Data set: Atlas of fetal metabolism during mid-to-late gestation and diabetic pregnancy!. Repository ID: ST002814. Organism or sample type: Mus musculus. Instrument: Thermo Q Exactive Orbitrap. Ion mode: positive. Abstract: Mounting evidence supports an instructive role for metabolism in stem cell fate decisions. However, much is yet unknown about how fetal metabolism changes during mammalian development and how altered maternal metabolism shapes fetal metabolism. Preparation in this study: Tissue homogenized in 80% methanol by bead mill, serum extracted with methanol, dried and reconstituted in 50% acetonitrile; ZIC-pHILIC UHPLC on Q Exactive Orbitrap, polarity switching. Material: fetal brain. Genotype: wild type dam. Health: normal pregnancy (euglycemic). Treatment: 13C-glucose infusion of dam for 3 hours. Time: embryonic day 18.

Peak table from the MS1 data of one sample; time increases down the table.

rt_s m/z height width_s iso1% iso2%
565 689.2075 1.6e4 13 - -
565 765.2016 1.2e4 13 - -
565 202.1066 1.1e4 22 - -
565 174.0868 9.4e3 16 - -
565 242.1570 9.4e3 22 - -
568 586.0928 1.6e5 16 - -
568 252.1430 6.2e4 608 - -
568 184.1012 4.0e4 29 - -
568 596.1847 2.3e4 29 - -
568 595.0618 2.1e4 13 - -
568 166.0969 1.6e4 32 - -
568 117.1021 1.2e4 19 - -
568 218.1378 1.1e4 179 - -
571 212.1297 1.5e5 41 - -
571 260.0519 1.1e5 22 - -
571 684.2527 7.4e4 26 30 -
571 313.1740 4.3e4 331 - -
571 538.0810 3.6e4 19 - -
571 365.2051 2.0e4 335 - -
571 595.9335 1.7e4 25 - -
574 212.0860 1.7e5 130 - -
574 327.5949 1.4e5 19 32 -
574 529.9849 5.8e4 26 - -
574 386.0452 4.7e4 22 - -
574 152.0557 4.3e4 19 - -
574 725.9224 3.9e4 26 - -
574 649.0195 3.3e4 23 - -
574 605.9771 2.9e4 19 - -
574 193.1328 2.1e4 214 - -
574 681.0657 1.9e4 41 - -
574 654.1835 1.6e4 13 - -
574 97.0278 1.6e4 19 - -
574 211.8469 1.3e4 32 - -
574 384.2190 1.2e4 95 - -
574 128.1066 1.1e4 169 - -
577 525.0272 1.6e5 23 13 -
577 621.5667 1.5e5 48 - -
577 177.0500 9.8e4 19 - -
577 627.9459 8.6e4 26 29 20
577 426.9895 5.3e4 26 - -
577 178.0533 3.9e4 16 - -
577 212.1222 3.8e4 42 - -
577 912.0016 2.4e4 16 - -
577 871.0575 2.3e4 13 - -
577 993.7027 2.1e4 61 - -
577 468.0032 1.8e4 19 - -
577 680.9226 1.3e4 26 - -
577 647.0732 1.2e4 13 - -
577 117.0657 9.9e3 29 - -
581 319.1120 1.6e5 16 - -
581 212.0580 1.3e5 26 10 -
581 710.3612 1.1e5 48 - -
581 546.9968 6.6e4 26 29 -
581 621.8172 4.6e4 51 - -
581 284.0822 4.5e4 16 - -
581 768.0292 4.0e4 16 - -
581 281.0723 3.7e4 19 - -
581 750.0663 3.1e4 26 - -
581 586.9735 3.0e4 22 - -
581 127.0387 2.8e4 19 - -
581 790.0040 2.7e4 13 - -
581 267.0556 2.2e4 16 - -
581 364.0980 2.2e4 13 - -
581 417.1599 2.0e4 19 - -
581 710.7904 1.7e4 58 - -
581 681.2094 1.7e4 38 - -
581 589.0070 1.6e4 13 - -
581 253.1790 8.8e3 19 - -
584 710.2182 1.6e5 48 - -
584 283.0176 1.6e5 19 - -
584 212.1050 1.1e5 61 - -
584 144.9816 8.5e4 258 - -
584 262.1381 6.5e4 19 - -
584 621.0654 6.3e4 48 - -
584 240.1412 6.0e4 598 - -
584 827.9196 4.9e4 48 93 -
584 212.0536 4.2e4 35 - -
584 551.9501 4.0e4 32 23 -
584 462.1923 3.8e4 16 - -
584 207.0050 3.5e4 19 - -
584 484.2744 3.2e4 19 - -
584 521.0643 3.2e4 13 - -
584 472.1227 2.8e4 16 - -
584 145.0966 2.7e4 48 - -
584 503.1012 2.5e4 13 - -
584 304.0778 2.3e4 16 - -
584 649.9279 2.2e4 22 - -
584 719.0873 2.0e4 22 - -
584 432.2359 1.9e4 84 - -
584 567.9671 1.5e4 19 - -
587 290.1444 8.4e4 19 - -
587 277.1017 6.8e4 16 - -
587 709.6454 6.7e4 48 55 -
587 386.2302 6.7e4 16 - -
587 212.0129 5.7e4 32 - -
587 265.0548 5.7e4 38 - -
587 221.1484 5.6e4 22 - -
587 212.1176 5.5e4 25 - -
587 320.1075 3.0e4 19 - -
587 744.0793 2.7e4 22 - -
587 175.1685 1.7e4 22 - -
587 993.9020 1.7e4 22 - -
587 394.1874 1.3e4 74 - -
587 186.1117 9.6e3 23 - -
590 152.0467 1.1e5 936 - -
590 276.1543 9.5e4 19 - -
590 828.0861 5.8e4 51 79 -
590 304.1599 5.3e4 19 - -
590 360.1484 2.6e4 25 - -
590 176.1407 2.0e4 16 - -
590 207.1236 1.7e4 74 - -
590 454.1587 1.7e4 19 - -
590 392.2857 1.2e4 49 - -
593 621.1910 1.5e5 48 67 -
593 709.7885 1.5e5 51 - -
593 488.1618 1.4e5 19 20 -
593 256.1643 1.2e5 602 20 -
593 305.1559 1.0e5 26 - -
593 812.0906 7.7e4 16 - -
593 710.5046 6.1e4 42 - -
593 228.1949 5.9e4 581 - -
593 565.1252 4.8e4 13 - -
593 587.1077 4.0e4 13 - -
593 828.5867 3.8e4 35 - -
593 452.1490 2.9e4 19 - -
593 363.1491 2.6e4 16 - -
593 569.1439 2.6e4 13 - -
593 246.1325 2.5e4 137 - -
593 378.1488 2.3e4 13 - -
593 993.3020 1.9e4 32 - -
593 290.2675 1.7e4 495 - -
593 201.1116 1.2e4 496 - -
593 299.3043 1.1e4 55 - -
593 225.1222 9.9e3 176 - -
597 322.1228 1.4e5 19 - -
597 350.1539 1.2e5 19 - -
597 612.1783 1.2e5 19 30 -
597 263.0861 1.2e5 19 - -
597 290.0969 1.2e5 26 14 -
597 446.1149 1.1e5 19 19 -
597 400.2423 9.1e4 423 - -
597 547.1621 8.7e4 19 - -
597 88.0388 8.3e4 16 - -
597 424.1541 8.2e4 19 - -
597 158.0438 8.2e4 19 - -
597 70.2408 5.8e4 16 - -
597 349.0602 5.4e4 19 - -
597 269.0756 5.3e4 16 - -
597 276.1945 5.0e4 611 - -
597 394.1437 4.6e4 22 - -
597 834.0616 4.5e4 16 45 -
597 241.0805 4.3e4 13 - -
597 76.2734 4.3e4 16 - -
597 451.1651 4.2e4 19 - -
597 257.1480 3.9e4 293 - -
597 993.5022 2.6e4 51 - -
597 594.1861 2.4e4 13 - -
597 327.0585 2.3e4 16 - -
597 384.0693 2.1e4 16 - -
597 468.0969 2.0e4 13 - -
597 204.1223 2.0e4 120 - -
597 88.0375 1.7e4 19 - -
597 280.2621 1.7e4 71 - -
597 217.0811 1.4e4 38 - -
597 162.1118 1.3e4 67 - -
597 114.0548 1.2e4 439 - -
597 118.0723 1.0e4 26 - -
600 192.0496 9.4e4 19 - -
600 186.9996 4.7e4 26 - -
600 447.0369 4.5e4 16 - -
600 212.1780 3.8e4 35 - -
600 212.1382 3.7e4 60 - -
600 368.0925 3.3e4 16 - -
600 621.9425 3.1e4 51 - -
600 426.0054 2.6e4 23 - -
600 340.0790 2.4e4 16 - -
600 141.1129 2.2e4 886 - -
600 425.0424 2.1e4 22 - -
600 204.0262 2.0e4 19 - -
600 84.0447 1.4e4 19 - -
603 249.0704 4.0e4 16 - -
603 212.0504 2.3e4 93 - -
603 74.0968 2.2e4 36 - -
603 180.0860 1.0e4 133 - -
603 104.0425 9.9e3 43 - -
606 291.0809 1.4e5 16 12 -
606 617.1518 4.6e4 16 - -
606 554.1393 4.2e4 26 - -
606 917.2462 4.1e4 13 - -
606 439.2087 1.3e4 19 - -
609 238.0368 1.3e5 19 - -
609 669.0760 7.8e4 16 39 56
609 313.0626 4.4e4 16 - -
609 827.7518 2.2e4 55 - -
609 83.0607 1.4e4 116 - -
609 342.1684 1.1e4 82 - -
609 89.1075 8.4e3 16 - -
612 250.0498 1.1e5 23 - -
612 309.1640 8.1e4 19 - -
612 382.1985 6.3e4 26 - -
612 399.1427 5.2e4 23 - -
612 651.1101 4.7e4 16 34 -
612 146.1646 4.4e4 23 - -
612 824.2429 2.9e4 13 - -
612 70.5704 2.6e4 16 - -
612 754.1748 2.1e4 19 - -
612 284.0516 1.6e4 16 - -
612 274.1749 1.1e4 13 - -
612 118.1002 1.0e4 47 - -
612 444.2681 1.0e4 13 - -
612 735.0989 1.0e4 20 - -
612 153.0904 9.3e3 54 - -
612 274.2725 8.8e3 37 - -
616 277.1016 7.0e4 20 - -
616 590.0866 7.0e4 20 23 -
616 746.0946 6.1e4 20 30 -
616 212.0738 5.5e4 26 - -
616 657.1203 5.2e4 19 - -
616 519.1763 3.8e4 29 - -
616 537.0962 3.1e4 16 - -
616 355.0172 2.6e4 16 - -
616 556.1350 2.3e4 16 - -
616 749.0774 1.6e4 16 - -
616 240.1697 1.1e4 156 - -
619 375.2217 7.5e4 13 - -
619 212.0635 6.9e4 23 - -
619 301.1509 5.7e4 17 - -
619 188.1148 5.2e4 17 - -
619 300.1904 5.0e4 30 - -
619 104.1142 3.4e4 24 - -
619 612.1243 3.3e4 17 - -
619 204.1466 2.6e4 23 - -
619 218.1491 1.8e4 35 - -
619 152.0700 1.0e4 137 - -
619 317.1526 9.3e3 50 - -
622 104.1178 1.5e5 27 - -
622 711.1231 1.1e5 20 22 15
622 733.1043 5.2e4 20 31 -
622 104.0801 4.9e4 13 - -
622 245.0757 3.7e4 17 - -
622 104.1152 1.9e4 17 - -
622 332.0521 1.7e4 130 - -
622 112.0755 6.0e3 20 - -
626 105.1041 5.9e4 27 - -
626 249.0705 5.0e4 17 - -
626 285.0679 2.4e4 17 - -
626 148.0962 1.9e4 47 - -
626 271.0522 1.4e4 14 - -
626 240.9141 1.1e4 14 - -
626 92.0707 7.5e3 34 - -
629 248.0752 9.9e4 17 10 -
629 104.1032 9.7e4 20 - -
629 142.9380 9.7e4 20 - -
629 104.1350 6.2e4 30 - -
629 104.1213 3.6e4 14 - -
629 137.9828 3.4e4 17 - -
629 262.8867 2.5e4 14 - -
629 164.9198 2.5e4 17 - -
629 176.9608 2.3e4 27 - -
629 397.1006 2.2e4 17 - -
629 206.1514 2.2e4 27 - -
629 244.0223 2.0e4 17 - -
629 224.9778 1.8e4 14 - -
629 260.0001 1.6e4 17 - -
629 354.0241 1.4e4 17 - -
629 158.9119 1.4e4 21 - -
629 529.9837 1.2e4 61 - -
629 270.0569 1.1e4 14 - -
629 193.9875 9.6e3 28 - -
632 212.1306 5.0e4 38 - -
632 104.0930 4.8e4 30 - -
632 183.9644 1.9e4 14 - -
632 198.9425 1.8e4 24 - -
632 338.0289 1.4e4 17 - -
632 117.0657 1.1e4 520 - -
632 262.8956 1.1e4 17 - -
632 218.9740 1.0e4 14 - -
632 106.0497 6.4e3 28 - -
639 506.9412 2.6e4 24 - -
639 117.1020 2.6e4 34 - -
639 604.9181 1.4e4 21 - -
639 152.0555 1.1e4 21 - -
639 522.0059 7.0e3 17 - -
639 113.0708 6.3e3 24 - -
643 210.0602 1.5e5 21 - -
643 212.0592 9.6e4 81 9 -
643 466.0113 8.2e4 24 13 -
643 484.9734 8.0e4 24 11 -
643 547.9692 7.3e4 24 26 20
643 265.1105 6.3e4 38 11 -
643 506.9570 6.0e4 24 - -
643 212.1249 5.5e4 24 - -
643 523.9694 4.6e4 28 26 -
643 487.9939 1.6e4 28 - -
643 524.9533 1.5e4 21 - -
643 507.0255 1.4e4 21 - -
643 528.9388 1.4e4 28 - -
643 193.0335 1.4e4 14 - -
643 563.9463 1.3e4 17 - -
643 655.1167 1.1e4 14 - -
643 626.9004 1.1e4 21 - -
643 569.9508 1.1e4 24 - -
643 258.0356 8.1e3 17 - -
643 421.3198 6.4e3 24 - -
646 216.0185 1.2e5 17 - -
646 217.0219 1.2e5 21 - -
646 297.0554 6.3e4 24 - -
646 230.9892 5.8e4 21 - -
646 205.1288 4.7e4 28 - -
646 211.0635 4.6e4 21 - -
646 606.0814 3.8e4 17 46 -
646 218.0252 3.7e4 21 - -
646 236.9972 3.4e4 24 - -
646 212.1148 3.2e4 24 - -
646 256.0289 2.9e4 21 - -
646 298.0587 2.7e4 21 - -
646 299.0618 2.1e4 21 - -
646 231.9922 2.0e4 14 - -
646 243.1364 1.8e4 119 - -
646 232.9960 1.7e4 17 - -
646 564.9958 1.5e4 24 - -
646 296.0962 1.4e4 14 - -
646 608.0884 1.4e4 14 - -
646 219.0290 1.3e4 14 - -
646 609.0913 1.1e4 14 - -
646 274.0392 1.1e4 17 - -
646 257.0322 1.0e4 17 - -
646 541.9797 9.8e3 14 - -
646 239.0037 9.7e3 24 - -
650 212.0677 5.1e4 21 26 -
650 264.0702 4.2e4 17 - -
650 368.0392 2.8e4 17 - -
650 286.0519 2.0e4 14 - -
650 238.0005 1.2e4 21 - -
650 270.1798 1.1e4 104 - -
650 354.0054 9.0e3 14 - -
650 331.0006 7.2e3 28 - -
650 171.1198 6.5e3 14 - -
650 284.2935 6.0e3 34 - -
653 406.1438 6.0e4 17 - -
653 278.0107 1.5e4 27 - -
653 218.1491 1.3e4 17 - -
653 240.9240 1.3e4 101 - -
653 193.0011 1.0e4 114 - -
657 189.1494 3.9e4 13 - -
657 218.9833 2.4e4 178 - -
657 203.0519 1.3e4 101 - -
657 189.1472 1.1e4 64 - -
657 277.0936 8.6e3 90 - -
657 146.1170 8.2e3 111 - -
657 171.0877 7.4e3 111 - -
657 185.1530 7.1e3 87 - -
657 300.8902 6.1e3 17 - -
660 341.0016 7.1e4 31 19 -
660 483.9897 6.5e4 27 - -
660 527.0318 2.3e4 14 - -
660 322.9909 2.2e4 34 - -
660 340.0614 2.1e4 27 - -
660 158.9214 1.4e4 97 - -
660 164.0911 9.8e3 65 - -
660 344.0116 8.6e3 13 - -
660 209.1278 7.1e3 17 - -
660 246.2417 6.9e3 73 - -
660 336.1914 6.0e3 45 - -
663 306.0916 7.9e4 17 - -
663 306.0739 6.5e4 21 - -
663 189.1505 4.7e4 21 - -
663 175.1434 4.5e4 24 - -
663 372.0334 4.1e4 21 - -
663 190.1563 3.6e4 21 - -
663 328.0734 3.5e4 17 - -
663 505.9561 2.1e4 24 - -
663 714.6401 1.7e4 38 - -
663 233.1485 1.6e4 21 - -
663 133.0904 1.6e4 28 - -
663 189.0892 1.6e4 24 - -
663 262.9057 1.5e4 90 - -
663 189.1227 1.4e4 31 - -
663 144.1378 1.1e4 48 - -
663 212.0326 1.1e4 76 - -
663 522.9850 1.0e4 17 - -
663 546.9840 1.0e4 21 - -
663 221.1485 9.9e3 14 - -
663 505.9733 7.9e3 17 - -
663 172.1689 7.3e3 62 - -
667 250.0369 2.4e4 59 - -
667 402.2249 2.0e4 21 - -
667 213.1196 1.8e4 21 - -
667 328.0561 1.4e4 17 - -
667 161.1026 7.5e3 17 - -
667 82.0140 7.0e3 83 - -
667 192.1667 6.6e3 24 - -
670 112.0868 1.7e5 62 - -
670 464.0792 1.3e5 21 41 27
670 344.1832 7.4e4 24 17 -
670 136.1067 3.0e4 28 - -
670 486.0609 2.6e4 17 - -
670 70.0656 1.8e4 21 - -
670 173.1278 7.2e3 111 - -
674 155.0784 6.8e4 24 - -
